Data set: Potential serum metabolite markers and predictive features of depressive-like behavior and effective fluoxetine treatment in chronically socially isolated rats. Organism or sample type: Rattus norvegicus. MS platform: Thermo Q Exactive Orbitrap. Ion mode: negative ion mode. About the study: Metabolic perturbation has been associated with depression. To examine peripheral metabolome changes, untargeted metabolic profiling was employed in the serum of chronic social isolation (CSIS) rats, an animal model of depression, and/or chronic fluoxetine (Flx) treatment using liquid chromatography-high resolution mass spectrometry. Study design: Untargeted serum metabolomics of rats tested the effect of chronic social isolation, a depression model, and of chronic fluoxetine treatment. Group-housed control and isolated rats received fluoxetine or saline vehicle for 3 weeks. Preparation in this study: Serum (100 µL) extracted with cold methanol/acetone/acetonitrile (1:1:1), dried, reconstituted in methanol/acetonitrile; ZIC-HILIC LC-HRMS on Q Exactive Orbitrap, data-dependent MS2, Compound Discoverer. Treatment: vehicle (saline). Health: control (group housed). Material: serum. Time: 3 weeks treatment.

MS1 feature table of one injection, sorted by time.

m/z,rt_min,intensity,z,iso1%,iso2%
77.0154,18.72,1.3e4,-,-,-
134.8663,18.78,4.1e5,-,-,-
89.0473,18.78,6.4e4,-,-,-
360.9742,18.78,1.2e4,-,-,-
103.9531,18.78,1.2e4,-,-,-
129.0570,18.83,3.1e5,-,-,-
176.8442,18.83,1.0e4,-,-,-
292.9866,18.89,2.2e4,-,-,-
147.9431,18.89,1.2e4,-,-,-
337.0129,18.89,9.7e3,-,-,-
159.8705,18.94,2.3e4,-,-,-
232.1307,18.94,1.1e4,-,-,-
75.0090,19.00,3.8e5,-,-,-
243.9680,19.00,4.3e4,-,-,-
82.9465,19.00,2.6e4,-,-,-
164.8919,19.00,1.5e4,-,-,-
112.0054,19.00,1.1e4,-,-,-
300.9627,19.00,9.1e3,-,-,-
118.9054,19.05,2.7e5,-,-,-
121.0308,19.05,1.2e5,-,-,-
71.0139,19.05,7.5e4,1,6,-
148.9811,19.05,1.9e4,-,-,-
224.9998,19.11,3.7e4,-,-,-
315.2039,19.11,1.4e4,-,-,-
334.8797,19.11,1.4e4,-,-,-
452.9227,19.11,1.2e4,-,-,-
157.0880,19.11,1.1e4,-,-,-
229.9375,19.11,9.1e3,-,-,-
75.0089,19.16,3.8e5,-,-,-
101.0254,19.16,2.1e5,-,-,-
146.9842,19.16,6.0e4,-,-,-
89.0029,19.16,5.8e4,-,-,-
84.9436,19.16,1.9e4,-,-,-
232.9756,19.16,1.8e4,-,-,-
238.9499,19.16,1.6e4,-,-,-
240.9468,19.16,1.1e4,-,-,-
262.9108,19.16,1.1e4,-,-,-
233.1550,19.16,9.7e3,-,-,-
116.9085,19.22,2.5e5,-,-,-
73.9708,19.22,9.2e4,-,-,-
120.9025,19.22,7.9e4,-,-,-
89.0336,19.22,4.1e4,-,-,-
170.9452,19.22,1.7e4,-,-,-
159.1037,19.22,1.2e4,-,-,-
88.0412,19.22,1.2e4,-,-,-
121.0057,19.22,1.2e4,-,-,-
180.9183,19.28,3.7e4,-,-,-
129.0206,19.28,2.5e4,-,-,-
91.0014,19.28,1.9e4,-,-,-
173.9634,19.28,9.4e3,-,-,-
103.0412,19.33,4.7e5,-,-,-
117.0571,19.33,1.1e5,1,9,-
89.0486,19.33,3.8e4,-,-,-
129.9375,19.33,1.3e4,-,-,-
302.9419,19.33,1.1e4,-,-,-
112.9829,19.39,1.8e4,-,-,-
269.0254,19.39,1.1e4,-,-,-
118.9054,19.44,2.5e5,-,-,-
89.0476,19.44,5.9e4,-,-,-
89.0342,19.44,3.8e4,-,-,-
77.0157,19.44,1.5e4,-,-,-
146.9398,19.50,3.7e5,-,-,-
101.0254,19.50,2.3e5,-,-,-
136.8644,19.50,1.6e5,-,-,-
99.0462,19.50,1.8e4,-,-,-
94.0395,19.50,1.3e4,-,-,-
129.0400,19.50,1.0e4,-,-,-
112.9838,19.55,1.6e4,-,-,-
262.9895,19.55,9.9e3,-,-,-
368.9499,19.55,9.1e3,-,-,-
89.0033,19.66,4.9e4,-,-,-
61.9882,19.72,4.7e5,-,-,-
118.9054,19.72,2.1e5,-,-,-
91.0293,19.77,2.1e5,-,-,-
86.0002,19.77,1.5e5,-,-,-
112.9901,19.77,3.5e4,-,-,-
204.9446,19.77,2.4e4,-,-,-
89.0475,19.83,5.5e4,-,-,-
61.9882,19.89,4.7e5,-,-,-
80.9172,19.89,9.3e3,-,-,-
89.0346,19.94,3.1e4,-,-,-
398.9833,19.94,1.2e4,-,-,-
176.0572,19.94,9.0e3,-,-,-
89.0025,20.00,6.1e4,-,-,-
208.9541,20.00,1.6e4,-,-,-
89.0421,20.00,1.4e4,-,-,-
386.8943,20.00,1.1e4,-,-,-
61.9882,20.05,4.8e5,-,-,-
75.0090,20.05,3.7e5,-,-,-
146.9398,20.05,3.1e5,-,-,-
218.9827,20.05,2.2e5,1,7,-
86.0002,20.05,1.3e5,-,-,-
178.9499,20.05,9.1e4,-,-,-
164.9282,20.05,5.3e4,-,-,-
188.9339,20.05,5.2e4,-,-,-
172.8687,20.05,4.5e4,-,-,-
286.9697,20.05,4.3e4,-,-,-
180.9005,20.05,3.5e4,-,-,-
263.0085,20.05,3.1e4,-,-,-
174.9649,20.05,2.9e4,-,-,-
310.9310,20.05,2.3e4,-,-,-
130.9668,20.05,2.0e4,-,-,-
174.9633,20.05,1.8e4,-,-,-
388.8739,20.05,1.4e4,-,-,-
235.9728,20.05,1.2e4,-,-,-
150.9551,20.05,1.2e4,-,-,-
182.8974,20.05,1.1e4,-,-,-
460.9538,20.05,1.0e4,-,-,-
146.9624,20.11,4.1e5,-,-,-
304.9140,20.11,1.3e5,1,5,-
118.9675,20.11,1.1e5,-,-,-
126.8823,20.11,9.9e4,-,-,-
188.9725,20.11,8.1e4,1,8,-
242.9436,20.11,7.9e4,-,-,-
128.8794,20.11,6.5e4,-,-,-
320.8864,20.11,6.4e4,1,10,-
127.0162,20.11,5.4e4,-,-,-
348.9403,20.11,4.4e4,-,-,-
372.9014,20.11,3.0e4,-,-,-
166.9252,20.11,2.3e4,-,-,-
416.9276,20.11,2.2e4,-,-,-
171.1036,20.11,1.5e4,-,-,-
392.9664,20.11,1.1e4,-,-,-
434.8717,20.11,1.1e4,-,-,-
221.9928,20.11,9.6e3,-,-,-
193.8777,20.11,9.6e3,-,-,-
174.9508,20.16,3.3e4,-,-,-
98.9078,20.16,1.4e4,-,-,-
174.9670,20.16,1.4e4,-,-,-
174.8659,20.16,9.6e3,-,-,-
440.8884,20.16,9.5e3,-,-,-
170.8718,20.22,7.5e4,-,-,-
191.9471,20.22,3.0e4,-,-,-
174.9493,20.22,2.8e4,-,-,-
118.9054,20.27,1.9e5,-,-,-
91.0293,20.27,1.9e5,-,-,-
89.0158,20.27,3.8e4,-,-,-
197.8905,20.27,2.3e4,-,-,-
354.9570,20.27,2.2e4,-,-,-
129.0207,20.27,2.0e4,-,-,-
136.9110,20.27,1.4e4,-,-,-
130.8763,20.27,1.2e4,-,-,-
330.9959,20.33,1.7e4,-,-,-
318.9070,20.33,1.6e4,-,-,-
77.0156,20.33,1.3e4,-,-,-
197.0229,20.33,1.0e4,-,-,-
173.1191,20.33,9.2e3,-,-,-
89.0363,20.38,2.1e4,-,-,-
75.0090,20.49,3.7e5,-,-,-
129.0571,20.49,3.0e5,-,-,-
306.9191,20.49,1.4e4,-,-,-
452.9225,20.49,9.9e3,-,-,-
121.0308,20.55,1.2e5,1,11,-
352.8534,20.55,2.6e4,-,-,-
162.8401,20.60,3.4e5,-,-,-
61.9883,20.66,4.1e5,-,-,-
89.0160,20.71,3.3e4,-,-,-
129.0207,20.77,1.9e4,-,-,-
112.9912,20.77,1.4e4,-,-,-
75.0090,20.82,3.5e5,-,-,-
89.0343,20.82,3.0e4,-,-,-
160.8430,20.88,4.1e5,-,-,-
129.0571,20.88,2.8e5,-,-,-
118.9054,20.88,2.4e5,-,-,-
137.0256,20.88,7.4e4,-,-,-
384.9351,20.88,1.3e4,-,-,-
116.9085,20.93,2.3e5,-,-,-
89.0032,20.93,5.2e4,-,-,-
129.0570,20.99,2.8e5,-,-,-
89.0475,20.99,6.0e4,-,-,-
86.0002,21.04,1.3e5,-,-,-
83.0255,21.04,7.5e4,-,-,-
66.0097,21.04,4.9e4,-,-,-
129.0206,21.10,2.3e4,-,-,-
89.0223,21.21,2.7e5,-,-,-
61.9883,21.27,4.5e5,-,-,-
89.0030,21.27,5.9e4,-,-,-
129.0571,21.32,3.0e5,-,-,-
98.0257,21.32,3.7e4,-,-,-
135.0312,21.32,3.3e4,-,-,-
138.8614,21.32,2.9e4,-,-,-
229.9527,21.32,1.2e4,-,-,-
193.8776,21.32,9.6e3,-,-,-
149.0465,21.32,9.5e3,-,-,-
75.0090,21.38,3.6e5,-,-,-
116.9085,21.38,2.5e5,-,-,-
129.0207,21.38,2.0e4,-,-,-
216.8945,21.44,3.0e4,-,-,-
191.9332,21.44,2.8e4,-,-,-
203.9373,21.44,2.6e4,-,-,-
86.0002,21.49,1.2e5,-,-,-
178.9212,21.49,1.0e5,-,-,-
89.0473,21.49,5.1e4,-,-,-
89.0150,21.54,3.4e4,-,-,-
158.0162,21.60,1.1e4,-,-,-
118.9054,21.66,2.7e5,-,-,-
89.0024,21.66,5.5e4,-,-,-
77.0156,21.71,1.6e4,-,-,-
75.0090,21.88,3.6e5,-,-,-
116.9085,21.88,2.8e5,-,-,-
120.9025,21.88,9.8e4,-,-,-
89.0340,21.88,4.3e4,-,-,-
160.8431,21.93,5.5e5,-,-,-
91.0293,21.93,2.0e5,-,-,-
102.9499,21.93,9.3e4,-,-,-
89.0472,21.93,5.9e4,-,-,-
162.8950,21.93,3.8e4,-,-,-
112.9836,21.93,1.6e4,-,-,-
204.0486,21.93,9.4e3,-,-,-
118.9054,21.99,2.6e5,-,-,-
86.0002,21.99,1.4e5,-,-,-
129.0571,22.04,3.1e5,-,-,-
146.9401,22.04,3.0e5,-,-,-
116.9085,22.04,2.5e5,-,-,-
114.9912,22.04,2.0e4,-,-,-
112.9912,22.04,1.6e4,-,-,-
88.9890,22.04,9.1e3,-,-,-
75.0090,22.10,3.4e5,-,-,-
89.0473,22.15,5.3e4,-,-,-
61.9883,22.21,4.4e5,-,-,-
89.0279,22.37,2.1e5,-,-,-
89.0028,22.37,5.2e4,-,-,-
89.0159,22.37,3.0e4,-,-,-
89.0072,22.43,1.3e4,-,-,-
89.0020,22.59,4.4e4,-,-,-
112.9912,22.59,1.6e4,-,-,-
300.9627,22.59,1.2e4,-,-,-
221.0127,22.59,1.1e4,-,-,-
61.9883,22.65,4.8e5,-,-,-
89.0225,22.65,2.5e5,-,-,-
136.0416,22.65,1.7e4,-,-,-
86.0002,22.70,1.4e5,-,-,-
129.0206,22.70,2.0e4,-,-,-
324.9239,22.70,1.8e4,-,-,-
127.0413,22.70,1.6e4,-,-,-
77.0156,22.70,1.3e4,-,-,-
89.0429,22.76,1.6e4,-,-,-
176.9259,22.76,9.0e3,-,-,-
61.9883,22.81,4.4e5,-,-,-
128.9345,22.81,3.0e5,-,-,-
89.0024,22.81,5.3e4,-,-,-
145.0518,22.81,4.7e4,-,-,-
143.0725,22.81,2.2e4,-,-,-
178.9784,22.81,2.0e4,-,-,-
292.9866,22.81,1.7e4,-,-,-
394.8906,22.87,1.1e4,-,-,-
368.9501,22.87,9.3e3,-,-,-
129.0205,22.92,2.0e4,-,-,-
116.9299,22.98,1.5e5,-,-,-
101.0255,22.98,1.3e5,-,-,-
159.8706,22.98,2.4e4,-,-,-
206.9733,22.98,1.8e4,-,-,-
185.1191,22.98,1.5e4,-,-,-
132.8691,23.03,5.5e5,-,-,-
75.0090,23.03,3.5e5,-,-,-
129.0571,23.03,3.1e5,-,-,-
155.8753,23.03,1.6e5,-,-,-
121.0308,23.03,1.3e5,-,-,-
157.8732,23.03,8.1e4,-,-,-
248.9606,23.03,3.5e4,-,-,-
89.0016,23.03,3.4e4,-,-,-
187.0427,23.03,2.7e4,-,-,-
144.0466,23.03,2.7e4,-,-,-
112.9830,23.03,1.6e4,-,-,-
118.9054,23.09,2.8e5,-,-,-
89.0340,23.09,3.1e4,-,-,-
77.0156,23.09,1.4e4,-,-,-
89.0476,23.14,5.3e4,-,-,-
160.8979,23.14,3.8e4,-,-,-
68.9958,23.14,2.2e4,-,-,-
122.8996,23.14,1.3e4,-,-,-
241.9164,23.14,1.2e4,-,-,-
160.8430,23.20,5.0e5,-,-,-
116.9085,23.20,2.9e5,-,-,-
90.0195,23.20,7.2e4,-,-,-
73.9708,23.26,7.7e4,-,-,-
243.9681,23.26,3.4e4,-,-,-
238.9320,23.26,1.3e4,-,-,-
88.9889,23.26,1.0e4,-,-,-
337.0129,23.26,1.0e4,-,-,-
75.0090,23.31,3.4e5,-,-,-
129.0570,23.31,3.0e5,-,-,-
86.0002,23.31,1.3e5,-,-,-
89.0341,23.31,3.9e4,-,-,-
95.0258,23.31,1.4e4,-,-,-
91.0293,23.37,1.8e5,-,-,-
92.0076,23.37,6.4e4,-,-,-
192.9334,23.37,1.3e4,-,-,-
360.9741,23.37,1.0e4,-,-,-
77.0156,23.48,1.1e4,-,-,-
89.0225,23.53,2.2e5,1,6,-
84.9912,23.53,3.9e4,-,-,-
118.9054,23.70,2.6e5,-,-,-
120.9025,23.70,7.2e4,-,-,-
160.8431,23.75,5.5e5,-,-,-
146.9401,23.75,3.0e5,-,-,-
91.0293,23.75,1.9e5,-,-,-
162.8402,23.81,5.1e5,-,-,-
129.0571,23.81,2.9e5,-,-,-
89.0398,23.81,9.6e3,-,-,-
89.0341,23.86,2.8e4,-,-,-
80.9752,23.86,1.7e4,-,-,-
118.9054,23.97,2.5e5,1,2,34
94.9728,23.97,4.3e4,-,-,-
103.0412,24.03,3.8e5,-,-,-
75.0090,24.03,3.6e5,-,-,-
112.9838,24.03,1.6e4,-,-,-
89.0165,24.08,3.2e4,-,-,-
127.9406,24.08,1.7e4,-,-,-
159.9803,24.08,9.5e3,-,-,-
91.0293,24.14,1.7e5,-,-,-
89.0345,24.14,3.1e4,-,-,-
234.9549,24.14,1.3e4,-,-,-
198.9232,24.20,1.7e4,-,-,-
226.8863,24.20,1.4e4,-,-,-
89.0472,24.25,5.4e4,-,-,-
224.8887,24.25,2.5e4,-,-,-
193.8401,24.25,2.4e4,-,-,-
222.8918,24.25,2.4e4,-,-,-
186.9153,24.25,2.3e4,-,-,-
123.9477,24.25,2.2e4,-,-,-
134.8765,24.25,1.8e4,-,-,-
154.9340,24.25,1.6e4,-,-,-
77.0156,24.25,1.4e4,-,-,-
190.9109,24.25,1.0e4,-,-,-
78.9192,24.25,9.7e3,-,-,-
182.8599,24.25,9.7e3,-,-,-
195.8379,24.25,9.6e3,-,-,-
228.8841,24.25,9.0e3,-,-,-
156.9306,24.25,8.9e3,-,-,-
168.8372,24.31,2.4e5,-,-,-
176.8270,24.31,2.6e4,-,-,-
136.8733,24.31,2.0e4,-,-,-
191.8433,24.31,1.8e4,-,-,-
180.8630,24.31,1.6e4,-,-,-
178.8659,24.31,1.6e4,-,-,-
202.9191,24.31,9.7e3,-,-,-
89.0145,24.36,2.8e4,-,-,-
129.0319,24.36,1.3e4,-,-,-
200.9203,24.36,1.1e4,-,-,-
89.0428,24.36,1.1e4,-,-,-
170.8342,24.42,3.9e5,1,5,47
146.9398,24.42,3.5e5,-,-,-
75.0090,24.42,3.3e5,-,-,-
118.9054,24.42,2.5e5,-,-,-
188.9499,24.42,8.4e4,-,-,-
130.9312,24.42,6.8e4,-,-,-
89.0475,24.42,5.3e4,-,-,-
89.0352,24.42,3.4e4,-,-,-
197.8528,24.42,2.8e4,-,-,-
144.9444,24.42,2.6e4,-,-,-
195.8559,24.42,2.1e4,-,-,-
188.9124,24.42,1.8e4,-,-,-
191.9294,24.42,1.5e4,-,-,-
112.9910,24.42,1.4e4,-,-,-
199.8505,24.42,1.2e4,-,-,-
86.0002,24.47,1.5e5,-,-,-
155.8753,24.47,1.5e5,-,-,-
174.8296,24.47,7.5e4,-,-,-
214.8977,24.47,4.1e4,-,-,-
232.9756,24.47,1.7e4,-,-,-
89.0279,24.53,1.8e5,-,-,-
164.8370,24.53,1.8e5,-,-,-
92.9756,24.53,1.2e5,-,-,-
120.9025,24.53,7.5e4,-,-,-
77.0157,24.53,1.7e4,-,-,-
75.0090,24.64,3.3e5,-,-,-
66.0097,24.64,4.7e4,-,-,-
240.9112,24.64,1.3e4,-,-,-
89.0069,24.64,1.0e4,-,-,-
352.8537,24.69,1.2e4,-,-,-
89.0226,24.75,2.5e5,-,-,-
178.8161,24.75,9.7e3,-,-,-
89.0031,24.80,4.7e4,-,-,-
336.8587,24.80,4.0e4,-,-,-
103.9532,24.86,9.4e3,-,-,-
116.9085,24.92,2.0e5,-,-,-
89.0070,24.92,9.4e3,-,-,-
75.0090,24.97,3.2e5,-,-,-
86.0002,24.97,1.5e5,-,-,-
207.9191,24.97,1.6e4,-,-,-
141.9137,24.97,1.0e4,-,-,-
61.9882,25.03,5.0e5,-,-,-
89.0339,25.03,3.2e4,-,-,-
89.0021,25.14,4.0e4,-,-,-
89.0154,25.14,3.1e4,-,-,-
128.9343,25.20,3.0e5,-,-,-
89.0470,25.20,4.3e4,-,-,-
146.9623,25.20,1.4e4,-,-,-
77.0157,25.20,1.3e4,-,-,-
256.9367,25.25,1.5e4,-,-,-
118.9054,25.36,2.1e5,-,-,-
86.0002,25.36,1.7e5,-,-,-
91.0293,25.36,1.6e5,-,-,-
144.9605,25.36,5.4e4,-,-,-
112.9908,25.36,1.4e4,-,-,-
269.0254,25.42,1.2e4,-,-,-
386.8411,25.42,8.9e3,-,-,-
302.9419,25.47,1.1e4,-,-,-
112.9838,25.59,9.9e3,-,-,-
